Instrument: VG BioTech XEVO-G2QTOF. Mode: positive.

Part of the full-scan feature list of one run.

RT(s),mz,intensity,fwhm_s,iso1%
144,202.107,3.4e2,4,-
144,705.169,1.5e2,11,-
144,149.930,1.3e2,22,-
145,221.126,5.4e2,4,-
145,308.193,4.0e2,5,-
145,137.022,4.0e2,6,-
145,369.994,3.4e2,6,-
145,126.072,2.2e2,4,-
145,186.961,1.5e2,2,-
146,250.190,4.6e2,7,-
146,115.086,2.6e2,6,-
146,635.245,2.1e2,4,-
146,182.986,3.2e2,4,-
146,232.096,3.1e2,7,-
146,182.078,2.5e2,5,-
146,251.423,2.1e2,2,-
147,265.117,5.8e2,7,-
147,355.148,4.6e2,6,-
147,267.136,4.2e2,3,-
147,322.210,4.1e2,5,-
147,808.276,3.4e2,3,-
147,337.144,1.4e2,4,-
147,72.081,1.3e2,4,-
147,808.304,1.2e2,6,-
147,517.159,3.2e2,6,-
147,159.025,1.4e2,5,-
147,299.123,1.3e2,2,-
148,605.234,2.8e2,6,-
148,167.069,1.5e2,3,-
148,154.992,1.3e2,10,-
148,182.979,1.3e2,8,-
150,603.223,3.3e2,3,-
150,365.123,2.8e2,5,-
150,177.058,2.2e2,6,-
150,110.022,2.0e2,6,-
151,125.061,2.8e2,3,-
151,117.054,2.4e2,5,-
151,169.977,2.3e2,17,-
151,838.301,1.7e2,6,-
151,839.298,1.5e2,3,-
151,154.987,1.3e2,5,-
151,176.090,1.3e2,5,-
151,528.172,3.0e2,3,-
151,111.019,2.2e2,5,-
151,130.047,1.4e2,8,-
152,171.991,2.8e2,7,-
152,398.181,2.5e2,5,-
152,141.957,4.7e2,4,-
152,307.162,3.0e2,3,-
152,274.164,2.3e2,5,-
152,143.070,1.7e2,7,-
152,127.038,1.5e2,6,-
152,184.979,1.2e2,7,-
153,128.949,4.8e2,9,-
153,186.954,3.7e2,10,-
153,868.308,1.3e2,3,-
153,954.338,3.1e2,5,69
153,413.085,2.3e2,3,-
153,199.985,2.0e2,4,-
153,153.129,1.2e2,3,-
154,212.067,3.8e2,3,-
154,199.057,3.1e2,4,-
154,954.364,2.1e2,5,-
154,105.070,1.8e2,3,-
154,155.071,1.6e2,17,-
154,160.099,1.6e2,4,-
154,436.171,1.4e2,4,-
154,428.041,2.2e2,4,-
155,158.001,5.0e2,14,-
155,135.100,4.6e2,3,-
155,454.139,4.5e2,4,-
155,453.645,2.9e2,8,-
155,633.206,1.2e2,4,-
155,102.010,1.2e2,6,-
155,341.135,2.8e2,3,-
155,985.374,2.5e2,6,-
155,635.231,1.9e2,12,-
155,319.136,1.6e2,3,-
156,707.190,2.6e2,10,-
156,647.256,2.4e2,4,50
156,633.237,1.6e2,6,-
156,484.181,1.4e2,7,-
156,213.074,2.3e2,3,-
156,143.039,1.7e2,22,-
156,122.094,1.3e2,4,-
157,646.244,4.4e2,7,-
157,630.237,2.2e2,6,-
157,986.377,1.8e2,2,-
157,454.148,1.7e2,9,-
157,348.147,1.7e2,3,-
157,89.505,1.6e2,9,-
157,146.117,1.3e2,6,-
157,499.142,4.9e2,4,-
157,174.076,4.5e2,6,-
157,115.074,3.7e2,5,-
157,155.033,3.4e2,5,-
157,181.049,3.2e2,8,-
157,601.199,2.4e2,7,-
157,273.061,2.2e2,5,-
157,635.253,1.8e2,5,-
157,438.168,1.3e2,5,-
157,319.091,1.3e2,5,-
157,454.193,1.2e2,10,-
159,252.146,4.7e2,6,-
159,181.045,3.3e2,6,-
159,167.069,2.7e2,6,-
159,115.076,2.2e2,5,-
159,500.132,1.5e2,4,-
160,224.128,4.2e2,10,-
160,604.233,2.7e2,7,-
160,724.207,2.4e2,5,-
160,160.095,1.3e2,12,-
160,822.309,4.6e2,7,51
160,341.064,4.2e2,9,-
160,323.056,3.2e2,5,-
160,137.061,3.1e2,6,-
160,617.236,1.3e2,8,-
160,199.987,1.3e2,14,-
161,822.298,5.4e2,6,-
161,250.131,2.1e2,10,-
161,801.125,1.5e2,4,-
161,706.198,1.3e2,5,-
161,156.965,1.3e2,13,-
162,217.076,2.3e2,6,-
162,113.963,1.6e2,18,-
162,328.115,1.6e2,6,-
163,248.128,2.4e2,9,-
163,706.184,2.0e2,9,-
163,141.953,1.5e2,7,-
163,519.149,1.4e2,10,-
164,708.210,2.8e2,9,-
166,559.242,4.3e2,6,-
166,339.051,2.5e2,10,-
166,514.110,1.6e2,7,-
166,745.135,1.5e2,12,-
166,289.112,1.3e2,8,-
166,169.971,1.3e2,7,-
167,213.075,5.0e2,3,-
167,661.184,3.6e2,9,-
167,674.154,3.4e2,6,-
168,403.152,5.3e2,3,-
168,313.068,3.1e2,8,-
168,159.092,2.6e2,5,-
168,469.117,1.8e2,12,-
168,273.064,1.6e2,8,-
168,726.194,1.5e2,10,-
168,193.069,1.2e2,9,-
169,517.159,5.7e2,8,-
169,110.019,4.0e2,18,-
169,454.654,2.7e2,7,-
169,128.951,2.5e2,19,-
169,190.083,2.2e2,8,-
170,658.164,5.0e2,8,-
170,318.156,3.5e2,8,-
170,127.072,2.0e2,6,-
170,511.238,1.6e2,4,-
170,485.106,1.6e2,13,-
170,519.236,1.4e2,7,-
171,734.648,2.5e2,6,-
172,487.115,5.8e2,19,25
172,179.031,4.3e2,5,-
172,711.183,3.9e2,10,-
172,723.192,3.1e2,10,-
172,659.154,2.4e2,9,-
172,725.204,2.0e2,4,-
172,402.577,1.9e2,8,-
172,736.163,1.9e2,7,-
172,453.635,1.5e2,13,-
172,455.152,1.4e2,6,-
172,355.095,5.1e2,9,-
172,469.108,2.8e2,15,-
172,617.235,2.7e2,6,-
172,250.131,2.4e2,6,-
172,225.111,2.0e2,11,-
174,182.985,3.7e2,22,-
174,693.202,2.8e2,6,-
174,341.059,1.5e2,12,-
175,454.138,1.6e2,8,-
175,531.112,1.5e2,8,-
176,666.229,3.6e2,7,-
176,692.197,3.5e2,4,-
176,513.098,2.1e2,7,-
176,339.058,1.8e2,7,-
176,733.637,1.8e2,9,-
176,147.083,1.5e2,10,-
177,822.290,5.4e2,5,-
177,147.078,4.9e2,4,-
177,454.646,2.5e2,11,-
177,119.086,1.7e2,9,-
177,453.648,1.6e2,8,-
177,169.980,1.5e2,8,-
178,125.059,2.4e2,6,-
178,209.115,2.3e2,4,-
178,130.008,1.7e2,12,-
178,113.966,1.3e2,16,-
179,514.203,4.1e2,4,-
179,313.067,3.4e2,5,-
179,487.135,3.4e2,16,-
179,601.206,3.2e2,10,-
179,689.162,2.8e2,9,-
179,514.178,2.7e2,7,-
179,490.183,2.1e2,3,-
179,186.958,2.1e2,13,-
179,388.160,1.6e2,6,-
179,748.153,1.4e2,9,-
179,603.213,5.7e2,10,-
179,595.170,5.5e2,4,-
179,341.139,4.0e2,6,-
179,777.162,2.0e2,11,45
179,689.188,1.9e2,8,-
180,147.045,2.8e2,5,-
180,153.054,2.4e2,3,-
180,615.185,1.9e2,7,-
180,89.506,1.3e2,36,-
181,365.139,3.9e2,4,-
181,154.988,1.2e2,10,-
182,762.116,4.2e2,10,-
183,145.065,5.0e2,7,-
183,551.122,2.2e2,8,-
183,545.125,2.0e2,8,-
184,735.152,4.7e2,10,-
184,179.036,4.0e2,7,-
184,135.042,3.6e2,9,-
184,1088.231,2.3e2,7,-
184,193.069,1.5e2,13,-
186,270.006,4.3e2,10,-
186,601.087,3.9e2,6,-
186,731.186,2.0e2,9,-
186,157.050,1.6e2,8,-
187,309.091,3.9e2,8,-
187,1117.196,3.9e2,8,-
187,747.153,2.8e2,6,-
187,139.039,1.6e2,18,-
188,710.205,3.2e2,11,-
188,706.190,2.8e2,10,-
188,461.226,2.8e2,7,-
188,419.134,2.7e2,6,-
188,488.211,1.7e2,9,-
188,444.172,1.6e2,11,-
188,111.043,1.4e2,8,-
188,145.050,1.3e2,16,-
190,705.162,4.8e2,14,-
190,488.124,3.1e2,6,-
190,455.024,1.4e2,6,-
191,665.213,2.9e2,4,-
191,607.148,2.8e2,3,-
191,182.986,2.6e2,16,-
191,665.191,1.4e2,9,-
192,251.138,3.4e2,10,-
192,113.965,1.6e2,6,-
192,130.049,1.6e2,6,-
192,723.218,1.3e2,8,-
192,620.249,2.0e2,4,-
192,130.006,1.9e2,4,-
192,426.177,1.8e2,3,-
192,207.098,1.5e2,6,-
193,191.105,5.1e2,2,-
193,339.100,3.1e2,4,-
193,434.248,2.5e2,4,-
193,210.121,1.9e2,12,-
193,127.073,1.8e2,10,-
193,207.103,1.8e2,5,-
193,660.174,1.7e2,8,-
193,387.139,1.5e2,9,-
193,380.222,1.4e2,6,-
194,339.109,5.0e2,4,-
194,444.164,4.0e2,3,-
194,434.239,3.8e2,6,-
194,131.085,3.6e2,5,-
194,182.981,2.6e2,13,-
194,183.099,2.5e2,4,-
194,129.090,1.7e2,4,-
194,631.165,1.5e2,4,-
194,288.009,1.2e2,11,-
194,427.137,2.9e2,8,-
194,531.151,2.2e2,4,-
195,191.110,4.2e2,5,-
195,207.068,2.7e2,4,-
195,169.977,2.6e2,5,-
195,684.231,2.0e2,4,-
195,169.085,2.0e2,4,-
195,622.254,1.8e2,11,-
195,307.012,1.8e2,4,-
195,128.951,1.6e2,9,-
195,484.214,1.5e2,10,-
195,180.103,1.4e2,6,-
195,225.149,3.5e2,7,-
195,97.028,3.2e2,5,-
196,631.200,5.0e2,3,-
196,127.038,3.9e2,6,-
196,145.050,3.3e2,5,-
196,375.143,3.2e2,6,-
196,133.049,3.0e2,5,-
196,694.274,2.7e2,8,64
196,85.028,2.6e2,6,-
198,652.242,3.9e2,7,-
198,472.233,1.8e2,8,-
198,225.110,1.5e2,6,-
198,513.109,1.4e2,6,-
198,183.103,1.4e2,6,-
199,197.083,2.6e2,4,-
199,154.991,2.5e2,7,-
199,653.256,1.4e2,6,-
199,111.020,1.4e2,10,-
200,199.131,2.2e2,5,-
200,527.185,1.8e2,11,-
200,670.257,1.5e2,6,-
200,410.029,1.3e2,5,-
201,167.106,3.8e2,5,-
201,415.137,3.0e2,3,-
201,406.207,3.0e2,6,-
201,194.055,2.8e2,7,-
201,697.156,2.4e2,4,-
201,705.151,2.4e2,6,-
201,153.126,1.5e2,6,-
201,329.133,1.3e2,7,-
202,767.204,4.6e2,3,-
202,178.086,4.2e2,4,-
202,179.107,3.9e2,6,-
202,434.240,3.0e2,9,-
202,395.063,2.7e2,8,-
202,475.169,2.1e2,9,-
202,137.060,2.1e2,2,-
202,603.215,2.1e2,8,-
203,707.171,5.7e2,10,-
203,750.318,5.0e2,4,-
203,175.147,4.9e2,7,-
203,323.056,4.0e2,8,-
203,307.088,2.9e2,8,-
203,357.113,2.6e2,6,-
204,145.028,5.4e2,6,-
204,139.037,4.2e2,5,-
204,175.057,3.6e2,6,-
204,111.044,3.2e2,6,-
204,147.062,2.9e2,5,-
204,186.053,2.5e2,6,-
206,515.115,5.1e2,8,-
206,401.157,2.8e2,5,-
206,735.165,2.5e2,7,-
206,515.135,1.9e2,7,-
206,153.090,1.8e2,8,-
206,417.153,1.8e2,7,-
206,652.253,1.3e2,10,-
207,707.200,4.2e2,11,-
207,604.229,3.1e2,7,-
207,369.125,1.7e2,13,-
207,141.961,1.5e2,10,-
208,123.116,4.2e2,7,-
208,151.074,3.4e2,5,-
208,182.989,1.8e2,8,-
208,125.093,1.4e2,7,-
209,295.099,5.8e2,8,-
209,119.084,5.7e2,4,-
209,388.150,5.3e2,8,-
209,605.253,4.2e2,8,-
209,130.049,4.2e2,5,-
209,611.172,4.0e2,6,-
209,165.090,4.0e2,5,-
209,121.101,2.6e2,7,-
209,193.122,2.5e2,8,-
209,435.164,2.5e2,14,-
209,97.028,1.6e2,8,-
209,208.104,1.4e2,8,-
210,251.138,4.5e2,18,-
210,145.047,3.5e2,9,-
210,137.095,3.0e2,7,-
210,405.176,1.5e2,9,-
211,145.049,5.4e2,8,-
211,371.143,4.9e2,8,-
211,163.060,3.7e2,6,-
211,515.128,2.2e2,7,-
211,85.028,1.7e2,4,-
211,151.111,1.7e2,12,-
211,623.269,1.4e2,9,-
212,604.254,3.7e2,7,-
212,216.118,2.7e2,6,-
212,609.174,1.6e2,9,-
214,216.125,4.5e2,5,-
214,293.104,3.2e2,5,-
214,371.149,1.8e2,9,-
215,709.197,5.1e2,10,46
215,181.049,4.0e2,4,-
215,485.104,4.0e2,3,-
215,338.094,3.5e2,4,-
215,182.984,2.7e2,6,-
215,750.314,2.7e2,6,-
215,175.151,2.5e2,7,-
215,375.140,2.1e2,5,-
215,183.134,2.0e2,13,-
215,339.102,5.5e2,3,-
215,209.117,3.7e2,7,-
215,173.130,1.3e2,21,-
216,419.164,4.5e2,4,-
216,155.106,2.9e2,8,-
216,375.159,1.5e2,5,-
216,209.145,1.4e2,5,-
216,417.148,1.2e2,8,-
217,383.149,3.0e2,3,-
217,339.116,2.2e2,5,-
217,201.145,2.0e2,3,-
